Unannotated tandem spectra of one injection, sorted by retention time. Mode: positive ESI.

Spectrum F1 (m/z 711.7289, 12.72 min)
strong (>30%): 343.127 361.149 429.088
medium (5-30%): 344.140 362.129 430.161 431.096
weak (<5%): 317.155 345.139 363.192 399.286 401.246 567.317

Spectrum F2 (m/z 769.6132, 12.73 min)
strong (>30%): 427.173 471.141
medium (5-30%): 283.149 321.232 327.121 409.173 428.218 472.144 473.211 489.377 625.294 626.278 749.366
weak (<5%): 513.316

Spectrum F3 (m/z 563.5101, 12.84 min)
strong (>30%): 181.025 195.029 273.226 315.212 331.179 445.254
medium (5-30%): 225.043 238.799 271.196 272.148 313.226 401.176 446.257 459.301

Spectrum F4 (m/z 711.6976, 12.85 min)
strong (>30%): 343.122 361.160 429.115
medium (5-30%): 344.107 362.156 363.148 392.372 401.112 430.161 431.187 567.296 651.416
weak (<5%): 391.185 666.247

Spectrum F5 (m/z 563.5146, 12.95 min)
strong (>30%): 181.001 195.032 267.135 273.168 315.263 331.219 395.212 401.346 445.273 459.211 503.273 504.168 545.303 547.341

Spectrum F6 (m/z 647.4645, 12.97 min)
strong (>30%): 187.068 229.037 401.127 485.172 545.173 545.690 546.202 595.165 611.401 628.261 630.198 631.114 633.172 638.166

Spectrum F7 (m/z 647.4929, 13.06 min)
strong (>30%): 187.064 229.113 485.226 544.240 545.154 595.224 611.400 633.203 635.270
medium (5-30%): 401.141 457.188 515.203 545.678 595.712

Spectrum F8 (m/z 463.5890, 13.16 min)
strong (>30%): 355.205 356.140 357.174
medium (5-30%): 215.050 306.127 345.207 353.204 401.284 419.259 428.357 431.313 445.316 446.310 447.275

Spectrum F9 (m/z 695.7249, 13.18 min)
strong (>30%): 651.379 652.336
medium (5-30%): 301.179 345.136 391.193 511.318 633.370 635.403 649.401 650.431 653.364
weak (<5%): 309.280 343.107 634.393

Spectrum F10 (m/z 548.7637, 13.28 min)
strong (>30%): 294.267
medium (5-30%): 280.231 292.224 293.225 295.308 298.283 300.221 309.243 530.472
weak (<5%): 299.204 419.194 529.397 531.428 531.952

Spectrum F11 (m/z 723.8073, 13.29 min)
strong (>30%): 401.182 402.123 445.167
medium (5-30%): 283.022 327.166 339.168 383.180 385.228 403.217 446.095 605.396 606.320 679.420 704.336

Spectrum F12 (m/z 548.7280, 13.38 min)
strong (>30%): 292.232 294.260
medium (5-30%): 280.104 293.274 295.340 298.219 300.264 309.296 309.745 512.471 529.340 530.344 531.363 532.414

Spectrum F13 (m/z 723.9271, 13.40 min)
strong (>30%): 401.192 679.413 680.411
medium (5-30%): 383.172 385.264 402.178 403.228 445.161 447.293 587.348 605.326 681.379 705.370 706.366

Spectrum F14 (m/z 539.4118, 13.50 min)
strong (>30%): 307.218 465.385 498.162 520.446 521.365 522.391 523.318
medium (5-30%): 194.993 311.294 313.240 327.156 466.476 493.171 519.240

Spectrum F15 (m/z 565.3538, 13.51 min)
strong (>30%): 180.987 195.026 239.010 317.215 333.233 447.292
medium (5-30%): 274.120 318.221 335.259 340.328 377.213 403.323 461.087 461.301

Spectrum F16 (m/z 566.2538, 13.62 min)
strong (>30%): 341.310 387.235 388.188
medium (5-30%): 316.264 340.311 342.301 359.236 386.212 387.705 388.687 415.242 417.227 507.225
weak (<5%): 509.191

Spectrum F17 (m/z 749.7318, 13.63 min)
strong (>30%): 427.178 471.143
medium (5-30%): 283.167 327.129 409.166 410.202 428.187 429.263 472.171 473.173 568.341 605.296
weak (<5%): 567.782 606.385

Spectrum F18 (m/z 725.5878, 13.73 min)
strong (>30%): 383.188 401.166 445.137 607.351
medium (5-30%): 265.100 283.162 309.133 327.159 402.178 446.124 608.342 679.434 680.390
weak (<5%): 399.263

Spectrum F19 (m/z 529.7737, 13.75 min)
strong (>30%): 178.043 259.178 305.179 327.058 343.224 375.272 415.991 441.178 446.866 460.084 486.377 496.522 513.182 519.241

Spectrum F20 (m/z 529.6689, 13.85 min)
strong (>30%): 270.286 271.274 272.266
medium (5-30%): 283.313 284.273 301.298 302.305 303.096 379.203 417.161 471.359 473.447 510.505 511.448

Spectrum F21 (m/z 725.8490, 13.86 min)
strong (>30%): 385.218 401.245 403.228 447.213 605.346 681.434 682.393
medium (5-30%): 285.204 402.255 427.208 445.212 471.161 606.323 607.328

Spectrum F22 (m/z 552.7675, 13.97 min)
strong (>30%): 296.308
medium (5-30%): 297.282 300.276 534.461
weak (<5%): 282.251 298.291 301.217 535.445

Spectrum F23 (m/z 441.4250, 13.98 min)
strong (>30%): 177.175 186.076 189.086 199.171 215.147 233.167 315.143 337.255 339.183 345.164 353.171 381.166 422.327 423.273

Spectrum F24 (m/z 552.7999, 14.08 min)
strong (>30%): 296.296 477.332
medium (5-30%): 297.289 298.301 299.319 300.258 301.291 478.341 515.283 534.490
weak (<5%): 282.236 283.192 479.305 535.470

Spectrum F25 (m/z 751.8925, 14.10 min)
strong (>30%): 427.205 471.147
medium (5-30%): 283.133 327.147 409.185 410.239 428.186 472.158 473.160 607.313 608.306
weak (<5%): 287.113 429.232 635.354

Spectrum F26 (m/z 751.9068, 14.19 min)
strong (>30%): 427.188 429.212 471.143 472.165 473.186 607.290
medium (5-30%): 283.196 327.120 328.089 409.169 410.177 411.155 428.214 605.357

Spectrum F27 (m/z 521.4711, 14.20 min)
strong (>30%): 151.085 317.169 333.213 461.256
medium (5-30%): 208.935 273.236 275.204 323.193 335.268 419.237 448.271 462.370 501.670 503.110

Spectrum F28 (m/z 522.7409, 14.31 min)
strong (>30%): 270.298 298.374
medium (5-30%): 299.329
weak (<5%): 268.229 296.323 300.301 372.679 419.187 420.210 461.302 482.101 501.803

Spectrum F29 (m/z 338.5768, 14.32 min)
strong (>30%): 303.294 321.314
medium (5-30%): 107.112 109.148 121.139 135.109 149.183 177.169 191.182 195.117 205.215 240.178 304.330 322.256

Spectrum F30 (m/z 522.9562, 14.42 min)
strong (>30%): 151.061 270.290
medium (5-30%): 152.079 255.156 271.296 275.194 315.238 359.207 405.165 419.296 463.243 464.371 465.312 477.287

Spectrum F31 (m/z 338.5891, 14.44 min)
strong (>30%): 303.303 321.274
medium (5-30%): 121.080 137.120 149.111 163.123 177.180 219.164 225.049 226.037 233.094 254.226 304.231 322.331

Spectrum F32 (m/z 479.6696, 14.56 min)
strong (>30%): 215.025
medium (5-30%): 184.076 185.102 197.064 216.025 217.080 248.237 277.222 401.332 447.332
weak (<5%): 145.092 200.095 249.300 280.277

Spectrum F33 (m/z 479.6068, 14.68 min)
strong (>30%): 197.047 215.054 458.811 462.225
medium (5-30%): 198.038 199.962 286.303 337.167 366.334 421.241 447.218 457.940 458.294 463.207

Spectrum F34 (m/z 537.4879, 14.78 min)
strong (>30%): 255.087
medium (5-30%): 197.079 213.077 256.092 433.383 491.185 491.399
weak (<5%): 373.265 374.151 434.376 492.365

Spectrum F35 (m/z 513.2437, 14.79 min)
strong (>30%): 255.111
medium (5-30%): 197.054 205.241 213.028 256.055 256.203 265.294 327.134 469.221 477.355 493.313 494.693 496.098 511.305

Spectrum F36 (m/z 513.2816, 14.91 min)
strong (>30%): 255.125 370.340 477.319 511.291
medium (5-30%): 197.170 256.157 283.217 327.209 456.945 467.296 469.286 478.306 495.309 496.262

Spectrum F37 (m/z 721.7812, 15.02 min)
strong (>30%): 427.162 471.131 577.324
medium (5-30%): 283.146 327.087 409.164 428.159 472.140 578.344
weak (<5%): 284.135 287.183 309.096 410.283 579.361

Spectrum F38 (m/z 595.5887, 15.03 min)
strong (>30%): 313.173
medium (5-30%): 255.134 271.133 314.147 315.200 317.165
weak (<5%): 213.073 256.213 273.179 318.234

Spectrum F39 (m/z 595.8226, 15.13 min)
strong (>30%): 313.142
medium (5-30%): 255.128 271.147 314.177
weak (<5%): 213.124 256.079

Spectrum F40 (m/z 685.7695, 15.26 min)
strong (>30%): 283.142 315.209 333.272 400.440 402.241 495.303 507.178 511.460 533.834 539.274 569.334 647.338 651.452 680.710

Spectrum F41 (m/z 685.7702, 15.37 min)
strong (>30%): 376.303 384.131 387.201 405.400 429.169 513.272 515.255 542.512 641.428 642.465 666.397 667.270 667.492 683.378

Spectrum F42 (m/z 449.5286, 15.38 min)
strong (>30%): 200.061
medium (5-30%): 172.031 201.029 202.088 337.029 387.148 403.069 429.393 432.238
weak (<5%): 229.127 307.172 307.804 362.274 431.233

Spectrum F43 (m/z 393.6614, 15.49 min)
strong (>30%): 268.143 269.135
medium (5-30%): 199.129 211.092 251.107 267.127 291.143 335.270 336.290 375.310
weak (<5%): 213.123 249.170 265.164 309.198

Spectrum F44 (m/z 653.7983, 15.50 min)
strong (>30%): 313.175 371.235
medium (5-30%): 271.116 329.211 330.152 372.215
weak (<5%): 314.198 373.205

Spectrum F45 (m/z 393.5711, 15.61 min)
strong (>30%): 268.147 269.175
medium (5-30%): 199.100 211.184 213.175 225.132 239.109 251.094 267.175 291.212 297.261 335.218 375.258
weak (<5%): 253.131

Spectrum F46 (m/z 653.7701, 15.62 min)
strong (>30%): 313.176 371.212
medium (5-30%): 271.133 314.189 329.184 372.183 373.304
weak (<5%): 330.210 331.155 634.437

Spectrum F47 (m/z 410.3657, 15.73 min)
strong (>30%): 190.071 283.153
medium (5-30%): 134.110 162.076 284.109 289.047
weak (<5%): 156.094 163.095 191.042 287.101 290.006 391.329

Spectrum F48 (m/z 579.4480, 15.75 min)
strong (>30%): 297.113 519.386 520.413 547.416
medium (5-30%): 461.259 463.381 465.382 548.426 559.455 560.301 561.201 562.510 563.245 577.311

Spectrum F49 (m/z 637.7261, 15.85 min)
strong (>30%): 355.183 577.423 578.465
medium (5-30%): 295.168 297.137 313.139 356.245 519.340 520.478 579.308
weak (<5%): 237.175 359.123 519.483 535.370

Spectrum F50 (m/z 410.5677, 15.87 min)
strong (>30%): 162.085 190.060 283.147
medium (5-30%): 134.134 191.073 284.160 289.011
weak (<5%): 163.105 285.162 289.855 351.271 363.256 391.285 393.219

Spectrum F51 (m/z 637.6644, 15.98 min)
strong (>30%): 355.196 577.401 578.379
medium (5-30%): 295.143 297.108 313.109 356.171 519.381 520.432 579.420 618.386 619.344
weak (<5%): 535.363 600.477

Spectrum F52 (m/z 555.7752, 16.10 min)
strong (>30%): 519.381 520.343
medium (5-30%): 461.311 462.359 521.373

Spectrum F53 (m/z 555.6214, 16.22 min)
strong (>30%): 519.398 520.328
medium (5-30%): 461.386 462.456 521.346
weak (<5%): 237.149 273.064 371.203 536.428

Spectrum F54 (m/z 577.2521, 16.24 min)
strong (>30%): 295.153 535.372 575.311
medium (5-30%): 237.133 253.052 296.215 325.261 393.157 536.373
weak (<5%): 211.020 323.282 394.100 537.353 560.331

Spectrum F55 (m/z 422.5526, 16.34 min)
strong (>30%): 134.096 336.243 337.247
medium (5-30%): 148.112 194.055 196.090 260.190 274.295 296.257 322.207 338.235 350.315
weak (<5%): 195.063 238.214

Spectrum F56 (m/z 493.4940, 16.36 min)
strong (>30%): 381.257
medium (5-30%): 269.102 382.276
weak (<5%): 270.044

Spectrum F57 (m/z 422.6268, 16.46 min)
strong (>30%): 134.121 336.230 337.248
medium (5-30%): 135.080 148.108 296.243 322.227 323.260 338.288 350.172 351.285
weak (<5%): 274.172 297.215 352.285

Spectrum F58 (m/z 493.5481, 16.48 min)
strong (>30%): 381.262
medium (5-30%): 265.243 269.150 382.256 474.309
weak (<5%): 239.145 243.064 270.057 337.138 447.164 450.706 471.790 472.328 475.421

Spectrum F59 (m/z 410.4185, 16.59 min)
strong (>30%): 162.090 190.051 283.148
medium (5-30%): 134.083 191.025 284.146 289.077
weak (<5%): 163.113 288.054 290.091

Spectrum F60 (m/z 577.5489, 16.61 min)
strong (>30%): 265.185 295.154 325.294 393.102 394.202 405.132 443.081 535.340 559.194 560.350 561.475 575.364
medium (5-30%): 338.057 536.293

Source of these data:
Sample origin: Fungi
MS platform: amaZon X
Preparation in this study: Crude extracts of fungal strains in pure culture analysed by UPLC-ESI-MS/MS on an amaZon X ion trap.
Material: crude extract of pure fungal culture
Method: UPLC-ESI-MS/MS, amaZon X
Setting: root endosphere isolate
Project: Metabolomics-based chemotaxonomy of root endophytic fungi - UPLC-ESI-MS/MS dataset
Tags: Endophytes, Fungi
